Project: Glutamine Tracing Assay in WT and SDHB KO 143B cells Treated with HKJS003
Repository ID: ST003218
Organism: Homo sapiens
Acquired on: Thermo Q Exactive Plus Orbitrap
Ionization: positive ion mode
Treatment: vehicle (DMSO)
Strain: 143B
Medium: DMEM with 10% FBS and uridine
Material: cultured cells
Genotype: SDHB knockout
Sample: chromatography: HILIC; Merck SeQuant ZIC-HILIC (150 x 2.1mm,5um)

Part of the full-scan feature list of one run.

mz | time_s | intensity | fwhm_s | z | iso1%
114.066 | 324 | 8.5e5 | 11 | - | -
221.092 | 324 | 8.1e5 | 14 | 1 | 13
132.097 | 324 | 6.7e5 | 23 | - | -
86.097 | 325 | 3.7e7 | 6 | 1 | 5
132.098 | 325 | 7.7e5 | 7 | - | -
264.064 | 333 | 6.4e5 | 19 | - | -
226.108 | 334 | 8.5e6 | 17 | 1 | 4
168.090 | 334 | 5.0e6 | 14 | 1 | 1
136.064 | 334 | 2.1e6 | 33 | - | -
89.055 | 334 | 1.1e6 | 16 | - | -
190.074 | 334 | 7.2e5 | 19 | - | -
114.067 | 335 | 1.0e6 | 42 | - | -
101.108 | 335 | 6.0e5 | 31 | - | -
248.090 | 337 | 4.8e6 | 17 | 1 | 4
88.076 | 337 | 3.5e6 | 26 | - | -
204.123 | 340 | 3.7e7 | 16 | 1 | 11
87.094 | 341 | 9.2e6 | 9 | 1 | 7
133.032 | 341 | 3.7e6 | 6 | - | -
104.053 | 341 | 1.5e6 | 6 | - | -
141.066 | 341 | 9.6e5 | 17 | 1 | 9
87.100 | 343 | 3.6e6 | 10 | 1 | 3
132.102 | 344 | 1.2e8 | 17 | 1 | 7
86.097 | 344 | 6.1e7 | 16 | 1 | 6
133.099 | 344 | 2.1e7 | 16 | 1 | 7
131.163 | 344 | 8.5e5 | 13 | - | -
220.118 | 344 | 8.4e5 | 9 | - | -
130.087 | 344 | 6.8e5 | 17 | - | -
123.056 | 344 | 6.7e5 | 24 | - | -
118.087 | 348 | 1.0e8 | 13 | 1 | 0
119.090 | 348 | 5.5e6 | 16 | 1 | 3
150.058 | 350 | 5.2e7 | 14 | 1 | 0
133.032 | 350 | 1.7e7 | 14 | 1 | 6
130.159 | 350 | 9.5e6 | 92 | - | -
104.053 | 350 | 5.0e6 | 13 | 1 | 5
133.105 | 350 | 4.3e6 | 7 | - | -
151.055 | 350 | 1.1e6 | 13 | - | -
102.055 | 350 | 1.0e6 | 14 | - | -
146.060 | 350 | 7.0e5 | 9 | - | -
74.097 | 351 | 8.6e6 | 39 | 1 | 6
151.062 | 351 | 2.9e6 | 14 | 1 | 8
90.092 | 351 | 6.4e5 | 47 | - | -
188.071 | 353 | 1.8e7 | 14 | 1 | 12
205.097 | 353 | 1.6e7 | 14 | 1 | 12
227.079 | 353 | 6.8e5 | 13 | 1 | 14
250.051 | 354 | 7.8e5 | 34 | - | -
249.061 | 354 | 6.5e5 | 16 | 1 | 16
196.098 | 355 | 2.4e6 | 17 | 1 | 3
158.154 | 355 | 2.4e6 | 89 | - | -
218.080 | 355 | 1.4e6 | 16 | - | -
131.163 | 355 | 8.6e5 | 25 | 1 | 4
146.165 | 357 | 7.4e5 | 33 | - | -
74.097 | 358 | 7.9e6 | 6 | - | -
139.050 | 363 | 5.1e6 | 16 | 1 | 7
266.075 | 368 | 5.8e5 | 16 | 1 | 10
112.051 | 370 | 1.1e6 | 15 | 1 | 6
282.120 | 370 | 7.2e5 | 16 | 1 | 12
128.954 | 373 | 7.8e5 | 15 | - | -
74.097 | 374 | 1.0e7 | 7 | - | -
123.041 | 376 | 7.2e5 | 75 | - | -
74.097 | 377 | 1.1e7 | 9 | - | -
72.081 | 381 | 2.8e6 | 6 | - | -
146.165 | 383 | 8.6e5 | 28 | - | -
104.071 | 384 | 1.7e6 | 22 | - | -
203.139 | 386 | 1.2e6 | 13 | 1 | 10
244.079 | 387 | 8.2e5 | 17 | 1 | 11
119.084 | 389 | 4.6e6 | 7 | 1 | 6
88.076 | 389 | 3.5e6 | 14 | - | -
86.097 | 389 | 1.6e6 | 32 | - | -
72.081 | 390 | 2.5e7 | 4 | 1 | 6
146.165 | 390 | 9.9e5 | 17 | - | -
114.067 | 390 | 6.3e5 | 68 | - | -
118.087 | 392 | 8.4e7 | 13 | 1 | 5
73.078 | 392 | 2.3e6 | 12 | - | -
113.108 | 392 | 1.7e6 | 30 | - | -
162.050 | 392 | 9.7e5 | 16 | - | -
130.086 | 392 | 9.3e5 | 13 | 1 | 7
159.113 | 392 | 7.2e5 | 13 | 1 | 8
72.081 | 393 | 2.6e7 | 6 | 1 | 6
74.097 | 393 | 9.4e6 | 9 | - | -
72.081 | 396 | 3.0e7 | 10 | - | -
74.080 | 399 | 8.4e5 | 7 | - | -
119.081 | 400 | 3.4e6 | 9 | - | -
100.113 | 400 | 6.2e5 | 105 | - | -
74.079 | 402 | 3.3e6 | 6 | - | -
122.085 | 403 | 4.0e7 | 7 | - | -
75.076 | 403 | 2.9e6 | 9 | - | -
117.074 | 406 | 9.0e6 | 16 | 1 | 6
120.078 | 406 | 8.3e6 | 10 | - | -
120.084 | 406 | 2.5e6 | 7 | - | -
111.092 | 406 | 7.3e5 | 27 | - | -
116.071 | 407 | 1.3e8 | 14 | 1 | 6
121.088 | 407 | 6.3e7 | 14 | 1 | 0
122.085 | 407 | 5.6e7 | 9 | - | -
117.068 | 407 | 1.6e7 | 14 | 1 | 14
119.081 | 407 | 1.2e7 | 13 | - | -
74.079 | 407 | 5.4e6 | 10 | - | -
75.076 | 407 | 4.9e6 | 10 | - | -
157.097 | 407 | 6.5e5 | 14 | 1 | 10
70.066 | 409 | 6.0e6 | 14 | 1 | 11
120.084 | 409 | 3.1e6 | 16 | - | -
73.070 | 409 | 8.5e5 | 14 | - | -
91.055 | 410 | 1.1e6 | 9 | 1 | 10
71.063 | 410 | 1.1e6 | 13 | - | -
74.097 | 412 | 1.4e7 | 22 | - | -
120.078 | 412 | 1.0e7 | 16 | - | -
136.076 | 412 | 8.9e6 | 16 | 1 | 1
234.077 | 412 | 3.0e6 | 27 | 1 | 8
147.044 | 412 | 1.7e6 | 16 | 1 | 12
119.049 | 412 | 1.6e6 | 13 | 1 | 9
250.051 | 412 | 1.5e6 | 23 | 1 | 9
137.079 | 412 | 7.3e5 | 17 | - | -
182.081 | 413 | 3.4e7 | 16 | 1 | 10
130.159 | 413 | 8.1e6 | 9 | - | -
165.055 | 413 | 8.0e6 | 16 | 1 | 11
170.092 | 413 | 6.1e6 | 19 | 1 | 8
123.044 | 413 | 3.4e6 | 16 | 1 | 6
226.045 | 413 | 1.8e6 | 22 | 1 | 14
171.113 | 413 | 1.5e6 | 23 | - | -
146.165 | 413 | 1.1e6 | 16 | - | -
104.107 | 415 | 2.4e6 | 7 | - | -
132.102 | 415 | 2.1e6 | 42 | - | -
72.081 | 415 | 1.4e6 | 26 | - | -
74.097 | 417 | 1.3e7 | 7 | - | -
90.092 | 417 | 2.3e6 | 6 | - | -
88.076 | 420 | 3.6e6 | 36 | - | -
128.071 | 420 | 2.2e6 | 14 | 1 | 7
111.092 | 420 | 8.6e5 | 19 | - | -
122.081 | 422 | 8.0e5 | 13 | 1 | 4
146.165 | 425 | 1.1e6 | 17 | - | -
123.041 | 426 | 8.8e5 | 12 | 1 | 4
146.118 | 428 | 2.6e6 | 6 | - | -
128.954 | 428 | 7.1e5 | 13 | - | -
113.108 | 429 | 1.6e6 | 17 | - | -
139.123 | 431 | 1.0e6 | 53 | - | -
162.113 | 432 | 3.7e7 | 13 | 1 | 7
104.107 | 433 | 1.1e6 | 6 | - | -
86.097 | 433 | 1.0e6 | 36 | - | -
72.082 | 433 | 9.1e5 | 10 | - | -
146.118 | 435 | 9.4e6 | 13 | 1 | 8
160.133 | 435 | 1.2e6 | 12 | 1 | 9
173.092 | 436 | 9.0e5 | 14 | 1 | 8
144.102 | 436 | 7.8e5 | 14 | 1 | 7
203.053 | 438 | 6.4e5 | 17 | - | -
118.087 | 441 | 1.0e7 | 153 | - | -
116.071 | 441 | 2.4e6 | 6 | - | -
175.108 | 441 | 1.7e6 | 13 | 1 | 8
188.035 | 441 | 1.2e6 | 10 | 1 | 5
121.088 | 441 | 9.4e5 | 6 | - | -
90.092 | 441 | 7.8e5 | 76 | - | -
166.053 | 442 | 7.7e6 | 12 | 1 | 5
158.154 | 442 | 1.9e6 | 305 | - | -
149.027 | 442 | 9.0e5 | 10 | 1 | 6
88.076 | 444 | 3.3e6 | 29 | - | -
111.092 | 445 | 8.9e5 | 19 | - | -
269.040 | 445 | 6.7e5 | 10 | 1 | 8
74.097 | 448 | 1.2e7 | 7 | - | -
247.058 | 448 | 3.4e6 | 9 | 1 | 7
168.077 | 448 | 9.5e5 | 10 | 1 | 9
132.102 | 457 | 1.3e6 | 12 | - | -
448.051 | 459 | 7.8e5 | 14 | - | -
338.050 | 461 | 1.4e6 | 16 | - | -
446.054 | 461 | 1.2e6 | 16 | - | -
340.047 | 461 | 1.2e6 | 16 | - | -
336.053 | 461 | 7.6e5 | 14 | - | -
179.041 | 461 | 6.1e5 | 13 | - | -
177.044 | 461 | 6.1e5 | 16 | - | -
713.067 | 462 | 2.7e6 | 14 | 1 | 7
711.070 | 462 | 2.3e6 | 16 | 1 | 7
717.061 | 462 | 1.3e6 | 13 | 1 | 7
709.073 | 462 | 1.2e6 | 14 | 1 | 7
444.057 | 462 | 1.1e6 | 14 | - | -
499.057 | 462 | 1.1e6 | 14 | - | -
497.060 | 462 | 8.9e5 | 13 | - | -
501.054 | 462 | 8.4e5 | 14 | - | -
285.047 | 462 | 6.0e5 | 13 | - | -
102.055 | 465 | 5.3e6 | 4 | - | -
74.061 | 465 | 4.7e6 | 4 | - | -
282.118 | 465 | 8.3e5 | 12 | 1 | 13
289.157 | 467 | 9.4e5 | 14 | - | -
212.095 | 468 | 1.8e7 | 35 | 1 | 9
164.030 | 468 | 1.3e6 | 11 | - | -
203.053 | 470 | 1.4e6 | 10 | 1 | 7
263.074 | 470 | 9.5e5 | 9 | - | -
194.102 | 470 | 6.7e5 | 13 | - | -
120.066 | 471 | 7.0e7 | 13 | 1 | 5
102.055 | 471 | 1.4e7 | 11 | 1 | 5
74.061 | 471 | 1.3e7 | 7 | 1 | 4
234.077 | 471 | 4.6e6 | 9 | 1 | 9
110.072 | 471 | 2.2e6 | 6 | - | -
170.093 | 471 | 1.6e6 | 13 | 1 | 12
391.102 | 471 | 1.6e6 | 9 | 1 | 12
250.051 | 471 | 8.9e5 | 10 | 1 | 9
260.172 | 471 | 6.2e5 | 10 | 1 | 10
88.076 | 472 | 3.5e6 | 9 | - | -
251.124 | 472 | 1.4e6 | 10 | - | -
335.095 | 472 | 1.1e6 | 9 | 1 | 18
225.173 | 472 | 6.8e5 | 64 | - | -
74.097 | 474 | 1.5e7 | 36 | - | -
104.107 | 474 | 2.2e6 | 6 | - | -
83.061 | 474 | 6.2e5 | 62 | - | -
